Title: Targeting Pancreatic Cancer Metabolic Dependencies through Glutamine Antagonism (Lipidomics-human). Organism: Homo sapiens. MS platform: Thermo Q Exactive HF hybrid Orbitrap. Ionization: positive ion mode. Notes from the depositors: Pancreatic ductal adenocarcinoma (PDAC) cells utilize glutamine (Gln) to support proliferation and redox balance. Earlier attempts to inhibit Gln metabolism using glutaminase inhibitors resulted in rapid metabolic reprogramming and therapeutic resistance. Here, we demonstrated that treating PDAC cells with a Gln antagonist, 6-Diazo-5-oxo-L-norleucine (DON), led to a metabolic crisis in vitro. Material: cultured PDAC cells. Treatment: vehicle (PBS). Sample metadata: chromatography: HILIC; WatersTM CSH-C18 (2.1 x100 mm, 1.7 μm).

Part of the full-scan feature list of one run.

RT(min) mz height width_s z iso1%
13.02 121.5276 2.9e4 14 - -
13.02 139.0488 2.3e4 8 - -
13.02 874.6088 2.1e4 34 - -
13.02 121.5042 2.1e4 30 - -
13.02 756.1575 1.9e4 48 2 62
13.04 761.1575 3.6e4 12 - -
13.04 214.0021 3.0e4 16 - -
13.04 874.4658 2.7e4 26 - -
13.04 874.7547 2.5e4 21 - -
13.04 874.1826 2.0e4 19 - -
13.06 255.0288 2.7e4 18 - -
13.11 874.3251 2.8e4 16 - -
13.11 235.9842 2.4e4 16 - -
13.15 236.8970 2.2e4 58 - -
13.18 126.0343 3.2e4 56 - -
13.18 77.7519 2.2e4 26 - -
13.22 122.0273 4.0e4 55 - -
13.24 88.1128 2.3e4 27 - -
13.24 116.1185 1.9e4 22 - -
13.29 88.0222 4.6e4 21 - -
13.31 245.0564 3.0e4 21 - -
13.31 875.0381 2.0e4 8 - -
13.31 232.1404 1.9e4 26 - -
13.34 422.0350 9.8e4 15 - -
13.34 284.9876 3.5e4 21 - -
13.34 205.0820 3.4e4 15 - -
13.34 121.4797 2.9e4 15 - -
13.34 77.7733 2.2e4 19 - -
13.34 130.1421 2.1e4 26 - -
13.34 267.0641 2.0e4 15 - -
13.36 134.0271 2.1e4 18 - -
13.38 259.0098 9.7e4 19 - -
13.38 584.0877 8.1e4 15 1 19
13.38 383.1153 7.7e4 12 1 12
13.38 198.0973 6.7e4 14 - -
13.38 97.0290 5.0e4 21 - -
13.38 285.0926 4.5e4 16 - -
13.38 212.0406 3.7e4 7 - -
13.38 246.0639 2.6e4 16 - -
13.38 316.0013 2.6e4 19 - -
13.38 123.0165 2.5e4 7 - -
13.38 97.9748 2.5e4 18 - -
13.38 437.0263 2.2e4 14 - -
13.38 262.1504 2.1e4 12 - -
13.40 399.0801 1.4e5 11 1 12
13.40 250.0507 1.3e5 18 - -
13.40 94.0657 1.1e5 171 - -
13.40 84.0815 1.0e5 152 - -
13.40 243.0324 7.2e4 16 - -
13.40 383.1027 4.9e4 12 - -
13.40 300.0361 4.6e4 19 - -
13.40 193.0949 2.3e4 12 - -
13.40 421.0619 2.0e4 15 - -
13.43 212.1503 4.0e4 40 - -
13.43 203.1045 3.0e4 15 - -
13.43 77.7727 2.3e4 10 - -
13.43 147.9836 2.3e4 26 - -
13.45 121.4812 2.7e4 18 - -
13.47 203.1698 3.1e4 22 - -
13.47 202.9995 2.2e4 12 - -
13.47 219.0171 2.1e4 16 - -
13.50 287.0634 9.2e4 43 1 10
13.50 191.0663 3.7e4 15 - -
13.50 300.0237 2.8e4 21 - -
13.50 141.1023 2.0e4 23 - -
13.52 280.9916 2.5e4 23 - -
13.54 121.5042 2.0e4 10 - -
13.56 121.5263 2.7e4 12 - -
13.56 77.7517 2.4e4 21 - -
13.56 203.2764 2.0e4 12 - -
13.59 101.1078 1.4e5 22 - -
13.59 77.7740 2.5e4 11 - -
13.59 108.0812 2.0e4 62 - -
13.61 145.0135 2.0e4 141 - -
13.63 123.0657 2.6e4 12 - -
13.63 98.0097 2.6e4 12 - -
13.63 127.1232 2.4e4 94 - -
13.63 203.1720 1.9e4 16 - -
13.65 121.4826 3.0e4 18 - -
13.68 427.0943 3.8e4 23 - -
13.68 212.0406 3.2e4 12 - -
13.68 138.9891 2.8e4 12 - -
13.68 97.9748 2.6e4 12 - -
13.68 123.0165 2.5e4 14 - -
13.70 77.7744 2.4e4 10 - -
13.70 121.5045 2.0e4 19 - -
13.72 129.1025 2.1e4 54 - -
13.77 212.1515 3.6e4 19 - -
13.77 139.0472 3.4e4 36 - -
13.77 98.0092 3.1e4 36 - -
13.77 431.1013 2.3e4 21 - -
13.77 199.0061 2.0e4 60 - -
13.79 121.5270 2.7e4 21 - -
13.81 130.0501 4.2e4 18 - -
13.81 77.7747 2.3e4 11 - -
13.81 235.9128 2.2e4 57 - -
13.81 110.0353 1.9e4 15 - -
13.84 87.0924 6.6e4 87 - -
13.84 84.0451 4.9e4 12 - -
13.84 508.0020 2.8e4 46 - -
13.84 77.7527 2.1e4 19 - -
13.84 277.1027 2.0e4 14 - -
13.86 350.1550 6.6e4 11 1 15
13.86 121.4823 2.6e4 11 - -
13.88 204.9010 3.9e4 54 - -
13.88 97.9741 3.0e4 34 - -
13.88 136.9500 2.9e4 53 - -
13.88 154.9479 2.6e4 57 - -
13.88 247.9602 2.5e4 57 - -
13.88 327.0792 2.2e4 12 - -
13.91 195.9746 6.8e4 51 - -
13.91 233.9147 2.6e4 80 - -
13.93 139.0482 3.1e4 15 - -
13.93 77.7754 2.3e4 11 - -
13.93 198.0092 2.0e4 61 - -
13.95 100.0249 7.6e4 49 - -
13.95 165.0679 7.3e4 523 1 8
13.98 121.4843 2.8e4 22 - -
13.98 121.5286 2.0e4 12 - -
14.00 137.9840 1.1e5 54 - -
14.00 128.9537 6.5e4 61 - -
14.00 172.1163 2.5e4 186 - -
14.00 121.5055 2.0e4 19 - -
14.04 202.1803 2.6e4 133 - -
14.07 211.9522 2.5e4 46 - -
14.09 220.9195 2.4e4 50 - -
14.09 245.9272 2.0e4 60 - -
14.11 199.0754 2.1e4 65 - -
14.11 157.9796 2.0e4 71 - -
14.14 140.0213 1.1e5 636 - -
14.14 143.0109 5.4e4 611 - -
14.14 122.0066 5.3e4 54 - -
14.14 115.1233 3.9e4 225 - -
14.14 125.1075 3.6e4 193 - -
14.16 162.9292 5.6e4 51 - -
14.16 157.0286 3.7e4 58 - -
14.16 121.4829 2.7e4 14 - -
14.16 121.5265 2.7e4 14 - -
14.16 202.9216 2.5e4 46 - -
14.16 229.9500 2.1e4 40 - -
14.18 212.9860 8.8e4 66 - -
14.18 304.9364 4.5e4 51 - -
14.18 236.8970 4.2e4 46 - -
14.18 170.9255 4.1e4 53 - -
14.18 181.0310 4.1e4 50 - -
14.18 236.9525 3.3e4 73 - -
14.18 188.9235 2.2e4 48 - -
14.18 206.9340 2.1e4 35 - -
14.18 173.9926 2.1e4 26 - -
14.18 263.9100 1.9e4 55 - -
14.21 96.9579 1.3e5 73 - -
14.21 77.7519 2.3e4 24 - -
14.21 77.7742 2.1e4 8 - -
14.21 121.9664 2.0e4 88 - -
14.25 77.7734 2.4e4 6 - -
14.28 238.0378 6.7e4 14 - -
14.30 121.4826 2.7e4 13 - -
14.30 123.0166 2.4e4 25 - -
14.32 138.9881 3.3e4 17 - -
14.32 77.7751 2.4e4 13 - -
14.32 121.5055 2.0e4 18 - -
14.35 97.9745 3.3e4 33 - -
14.37 212.0406 3.3e4 22 - -
14.37 77.7745 2.3e4 21 - -
14.39 212.1517 4.0e4 10 - -
14.39 139.0478 3.1e4 37 - -
14.42 250.0507 4.7e4 17 - -
14.42 675.0714 3.0e4 18 1 34
14.42 651.1048 2.2e4 20 - -
14.42 357.0131 2.1e4 17 - -
14.42 345.0294 2.0e4 18 - -
14.42 337.0406 1.9e4 11 - -
14.44 234.0769 1.7e5 15 1 6
14.44 308.0807 4.5e4 15 2 31
14.44 243.6447 2.1e4 18 - -
14.44 130.0500 2.0e4 22 - -
14.44 121.5060 1.9e4 24 - -
14.44 77.7761 1.9e4 6 - -
14.46 74.1083 4.7e4 11 - -
14.46 326.0561 3.4e4 18 2 24
14.49 97.9748 2.8e4 22 - -
14.49 338.0389 2.1e4 17 - -
14.51 77.7743 2.4e4 6 - -
14.58 263.0870 2.0e4 15 - -
14.60 114.1280 4.1e4 35 - -
14.60 249.0715 2.4e4 15 - -
14.63 121.5286 2.8e4 8 - -
14.65 121.4839 2.8e4 10 - -
14.67 74.0858 9.8e4 12 - -
14.67 121.5267 2.7e4 24 - -
14.67 77.7740 2.4e4 18 - -
14.67 77.7516 2.3e4 18 - -
14.70 74.1089 8.5e4 11 - -
14.72 104.0888 3.0e4 21 - -
14.72 104.1271 2.8e4 8 - -
14.81 202.9971 1.7e5 18 1 8
14.81 111.0921 1.6e5 197 - -
14.81 144.1133 5.8e4 22 - -
14.81 121.5035 2.0e4 12 - -
14.81 168.0690 1.9e4 45 - -
